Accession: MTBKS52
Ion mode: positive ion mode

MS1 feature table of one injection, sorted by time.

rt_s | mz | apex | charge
967 | 229.150 | 1.1e1 | -
967 | 585.484 | 1.1e1 | -
967 | 115.970 | 1.0e1 | -
967 | 183.960 | 6.1e0 | -
968 | 591.561 | 2.9e1 | -
968 | 573.500 | 1.7e1 | -
968 | 496.494 | 1.4e1 | -
968 | 699.638 | 1.4e1 | -
968 | 165.993 | 1.2e1 | -
968 | 554.563 | 3.5e1 | -
968 | 140.999 | 3.1e1 | -
968 | 182.968 | 2.9e1 | -
968 | 644.603 | 2.7e1 | -
968 | 406.333 | 2.4e1 | -
968 | 549.527 | 1.5e1 | -
968 | 506.467 | 1.5e1 | -
968 | 511.516 | 1.3e1 | -
968 | 716.702 | 1.3e1 | -
968 | 110.019 | 1.0e1 | -
969 | 595.599 | 2.6e1 | -
969 | 563.544 | 2.0e1 | -
969 | 636.643 | 3.5e1 | -
969 | 635.630 | 2.7e1 | -
969 | 141.987 | 1.9e1 | -
969 | 523.527 | 1.5e1 | -
969 | 105.951 | 1.1e1 | -
970 | 243.889 | 3.1e1 | -
970 | 534.511 | 2.3e1 | -
970 | 615.564 | 2.1e1 | -
970 | 406.344 | 2.1e1 | -
970 | 572.497 | 1.6e1 | -
970 | 142.983 | 7.1e0 | -
970 | 552.561 | 3.5e1 | -
970 | 536.515 | 2.8e1 | -
970 | 273.168 | 1.9e1 | -
970 | 223.995 | 1.8e1 | -
970 | 112.517 | 1.7e1 | -
970 | 149.937 | 1.2e1 | -
971 | 678.675 | 2.2e1 | -
971 | 551.524 | 2.0e1 | -
971 | 100.013 | 1.4e1 | -
971 | 521.492 | 1.0e1 | -
971 | 575.398 | 1.0e1 | -
971 | 567.567 | 2.1e1 | -
971 | 583.587 | 1.4e1 | -
971 | 714.704 | 1.3e1 | 2
971 | 149.022 | 1.2e1 | -
972 | 605.570 | 2.4e1 | -
972 | 603.564 | 2.2e1 | -
972 | 546.501 | 1.6e1 | -
972 | 136.022 | 9.8e0 | -
972 | 648.629 | 3.2e1 | -
972 | 571.495 | 1.7e1 | -
972 | 487.372 | 1.2e1 | -
972 | 124.089 | 9.4e0 | -
973 | 622.626 | 3.6e1 | -
973 | 568.572 | 3.4e1 | -
973 | 540.550 | 2.6e1 | -
973 | 574.537 | 2.2e1 | -
973 | 680.705 | 2.1e1 | -
973 | 508.479 | 2.2e1 | -
973 | 772.702 | 4.4e0 | -
974 | 406.327 | 2.8e1 | -
974 | 687.675 | 9.2e0 | -
974 | 608.609 | 3.6e1 | -
974 | 534.500 | 1.8e1 | -
974 | 549.512 | 1.5e1 | -
974 | 587.549 | 1.3e1 | -
974 | 102.090 | 1.2e1 | -
974 | 284.300 | 1.1e1 | -
975 | 635.622 | 2.9e1 | -
975 | 445.127 | 2.8e1 | -
975 | 660.647 | 2.7e1 | -
975 | 140.997 | 2.5e1 | -
975 | 617.559 | 2.3e1 | -
975 | 646.209 | 1.9e1 | -
975 | 600.541 | 1.6e1 | -
975 | 147.941 | 8.9e0 | -
975 | 636.651 | 3.6e1 | 2
975 | 582.598 | 3.4e1 | -
975 | 618.602 | 3.3e1 | -
975 | 645.222 | 3.1e1 | -
975 | 616.575 | 3.0e1 | -
975 | 659.238 | 2.4e1 | -
975 | 545.487 | 1.4e1 | -
975 | 507.467 | 8.1e0 | -
976 | 522.499 | 2.7e1 | -
976 | 601.547 | 2.5e1 | -
976 | 656.617 | 1.8e1 | -
976 | 186.984 | 1.6e1 | -
976 | 141.991 | 1.4e1 | -
976 | 748.745 | 1.0e1 | -
977 | 595.604 | 2.5e1 | -
977 | 145.958 | 1.5e1 | -
977 | 514.541 | 1.2e1 | -
977 | 752.702 | 7.1e0 | -
977 | 596.611 | 3.5e1 | -
977 | 554.575 | 3.2e1 | -
977 | 538.526 | 3.1e1 | -
977 | 616.589 | 2.9e1 | -
